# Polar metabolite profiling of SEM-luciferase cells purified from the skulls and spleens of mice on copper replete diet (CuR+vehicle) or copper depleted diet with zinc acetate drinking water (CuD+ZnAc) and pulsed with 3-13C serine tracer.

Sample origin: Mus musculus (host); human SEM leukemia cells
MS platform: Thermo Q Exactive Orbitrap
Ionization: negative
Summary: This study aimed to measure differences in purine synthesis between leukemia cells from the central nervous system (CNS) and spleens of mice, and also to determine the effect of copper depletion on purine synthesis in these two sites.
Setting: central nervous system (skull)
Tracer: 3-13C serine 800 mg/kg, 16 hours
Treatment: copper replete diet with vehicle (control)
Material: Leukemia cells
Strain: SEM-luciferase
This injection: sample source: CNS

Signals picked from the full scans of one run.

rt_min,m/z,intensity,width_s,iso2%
2.62,195.004,3.1e6,44,-
2.62,149.001,6.4e5,14,-
2.62,193.017,4.2e5,8,-
2.62,178.930,4.1e5,18,-
2.62,136.041,3.6e5,10,-
2.62,75.009,3.3e5,26,-
2.64,224.978,3.6e6,37,-
2.64,178.986,1.7e6,11,-
2.64,176.039,1.0e6,20,-
2.64,224.987,8.5e5,20,-
2.64,221.023,7.5e5,28,-
2.64,288.110,7.0e5,13,-
2.64,200.003,6.5e5,20,-
2.64,130.932,5.8e5,139,-
2.64,222.971,5.2e5,7,-
2.64,223.981,5.2e5,37,-
2.64,413.944,4.5e5,23,-
2.64,113.025,3.8e5,17,-
2.64,826.565,3.5e5,23,-
2.64,262.920,3.4e5,13,-
2.66,83.014,2.4e6,9,-
2.66,442.934,1.3e6,18,-
2.66,322.981,9.4e5,23,-
2.66,150.998,5.4e5,30,-
2.66,158.083,5.3e5,18,-
2.66,179.977,5.3e5,36,-
2.66,743.547,4.3e5,34,-
2.66,533.993,4.2e5,11,-
2.66,138.990,3.5e5,6,-
2.66,227.104,3.5e5,8,-
2.68,179.004,6.4e5,10,-
2.68,854.598,5.6e5,26,-
2.68,178.928,5.1e5,37,-
2.68,116.929,3.5e5,23,-
2.68,149.028,2.8e5,10,-
2.68,86.025,2.8e5,13,-
2.70,150.990,4.3e6,45,-
2.70,111.009,1.0e6,18,-
2.70,135.003,7.2e5,40,-
2.70,149.994,6.2e5,32,-
2.70,462.902,5.7e5,14,-
2.70,535.159,4.9e5,14,-
2.70,144.031,4.1e5,16,-
2.72,165.993,3.5e6,45,-
2.72,301.996,5.2e5,11,-
2.72,233.013,5.0e5,8,-
2.72,94.994,2.5e5,11,-
2.74,151.006,1.2e6,34,-
2.74,180.996,9.8e5,37,-
2.74,179.057,5.0e5,37,-
2.74,122.025,4.8e5,13,-
2.76,117.056,2.1e6,21,-
2.76,179.001,1.6e6,13,-
2.76,392.988,1.0e6,21,-
2.76,133.017,6.9e5,32,-
2.76,163.986,3.6e5,34,-
2.78,751.553,6.5e5,29,-
2.78,309.986,4.8e5,9,-
2.78,369.180,2.9e5,10,-
2.79,105.022,1.6e6,13,-
2.79,244.947,4.3e5,15,-
2.81,151.964,3.5e6,21,-
2.81,367.972,3.2e6,18,-
2.81,260.924,2.9e6,21,-
2.81,448.921,2.1e6,11,-
2.81,168.967,1.8e6,18,-
2.81,490.883,1.6e6,11,-
2.81,216.934,1.5e6,10,-
2.81,287.998,1.2e6,11,-
2.81,153.988,1.0e6,10,-
2.81,105.976,7.3e5,13,-
2.83,426.963,2.5e6,11,-
2.83,169.988,1.8e6,8,-
2.83,426.977,1.2e6,9,-
2.83,177.997,7.3e5,18,-
2.83,230.956,7.3e5,7,-
2.83,308.960,6.9e5,9,-
2.83,137.998,6.9e5,29,-
2.83,91.030,5.3e5,5,-
2.83,193.992,5.0e5,10,-
2.85,854.889,3.4e6,9,-
2.85,106.996,3.2e6,9,-
2.85,178.989,2.4e6,9,-
2.85,183.067,1.2e6,11,-
2.87,144.959,3.4e6,22,-
2.87,190.971,2.2e6,13,-
2.87,187.949,1.7e6,19,-
2.87,193.004,8.0e5,6,-
2.89,261.959,3.9e6,16,-
2.89,141.956,3.7e6,21,-
2.89,120.009,2.0e6,45,-
2.89,127.976,1.3e6,7,-
2.89,106.736,8.8e5,9,-
2.89,127.964,7.1e5,11,-
2.91,138.969,4.3e6,21,-
2.91,92.014,3.1e6,17,-
2.91,150.986,3.1e6,19,-
2.91,95.014,2.6e6,29,-
2.91,430.929,2.5e6,18,-
2.91,143.967,2.0e6,21,-
2.91,139.964,1.6e6,19,-
2.91,143.959,1.6e6,10,-
2.91,81.976,8.1e5,8,-
2.91,81.988,7.4e5,10,-
2.93,106.041,3.6e6,5,-
2.93,213.963,1.4e6,8,-
2.93,121.983,1.3e6,10,-
2.93,97.983,1.0e6,7,-
2.93,187.965,9.5e5,9,-
2.95,128.964,4.1e6,24,-
2.95,108.976,4.0e6,28,-
2.95,113.961,3.8e6,29,-
2.95,618.958,3.6e6,18,-
2.95,185.961,3.1e6,32,-
2.95,199.949,2.4e6,16,-
2.95,302.968,2.3e6,13,-
2.95,155.963,1.8e6,22,-
2.95,87.045,1.2e6,8,-
2.97,824.913,4.3e6,32,-
2.97,384.945,2.6e6,18,-
2.97,167.959,1.2e6,11,-
2.99,416.948,3.7e6,19,-
2.99,291.950,1.8e6,15,-
2.99,707.146,1.6e6,18,-
2.99,111.991,1.5e6,13,-
3.00,184.979,1.6e6,13,-
3.00,116.964,1.4e6,19,-
3.02,156.966,3.1e6,18,-
3.02,176.984,2.4e6,19,-
3.02,721.161,2.0e6,10,-
3.02,170.992,1.7e6,7,-
3.04,184.957,2.1e6,5,-
3.04,177.002,2.0e6,7,-
3.06,576.770,4.0e6,46,-
3.06,395.001,3.6e6,13,-
3.06,258.008,3.2e6,8,-
3.06,201.997,1.4e6,7,-
3.08,124.987,4.7e6,42,-
3.08,219.983,2.3e6,5,-
3.08,170.980,2.3e6,17,-
3.08,146.007,1.7e6,8,-
3.12,153.989,3.1e6,55,-
3.14,261.991,3.1e6,14,-
3.16,257.867,4.1e6,11,-
3.16,246.986,3.6e6,23,-
3.18,247.978,3.6e6,33,-
3.20,98.991,3.2e6,39,-
3.20,192.979,2.7e6,15,-
3.20,140.051,1.8e6,10,-
3.21,259.971,4.5e6,16,-
3.21,577.273,2.4e6,6,-
3.23,218.991,4.0e6,24,-
3.23,105.022,2.4e6,29,-
3.25,154.994,2.7e6,21,-
3.25,230.996,2.2e6,21,-
3.25,174.015,2.0e6,18,-
3.27,170.992,2.7e6,14,-
3.27,84.976,2.3e6,38,-
3.27,111.991,2.0e6,15,-
3.29,263.973,3.8e6,13,-
3.29,237.977,2.3e6,7,-
3.29,590.783,2.2e6,9,-
3.31,226.010,4.4e6,54,-
3.31,109.983,2.9e6,44,-
3.31,178.988,2.5e6,23,-
3.33,219.983,3.3e6,8,-
3.35,241.975,3.8e6,16,-
3.39,126.986,3.9e6,40,-
3.39,394.925,3.8e6,30,-
3.41,200.014,3.3e6,39,-
3.41,170.980,2.4e6,7,-
3.43,174.002,4.7e6,48,-
3.43,139.023,3.7e6,56,-
3.43,156.959,2.0e6,7,-
3.46,138.992,4.3e6,8,-
3.48,141.985,2.2e6,57,-
3.50,618.959,2.8e6,28,-
3.52,395.175,4.1e6,49,-
3.52,154.004,3.9e6,8,-
3.52,94.996,3.4e6,48,-
3.54,174.015,2.9e6,17,-
3.54,156.002,2.5e6,46,-
3.56,259.971,3.8e6,9,-
3.60,228.008,3.8e6,96,-
3.60,261.990,3.0e6,13,-
3.62,233.977,4.4e6,37,-
3.62,589.778,2.6e6,8,-
3.62,237.977,2.0e6,10,-
3.64,98.991,2.4e6,10,-
3.65,192.979,2.9e6,28,-
3.65,154.994,2.9e6,17,-
3.67,109.983,3.5e6,33,-
3.71,217.982,2.6e6,9,-
3.73,257.956,4.1e6,16,-
3.73,168.046,4.0e6,50,-
3.75,154.997,4.2e6,29,-
3.75,91.717,3.5e6,42,-
3.77,230.996,2.6e6,10,-
3.77,78.906,2.3e6,78,-
3.79,257.952,4.6e6,8,-
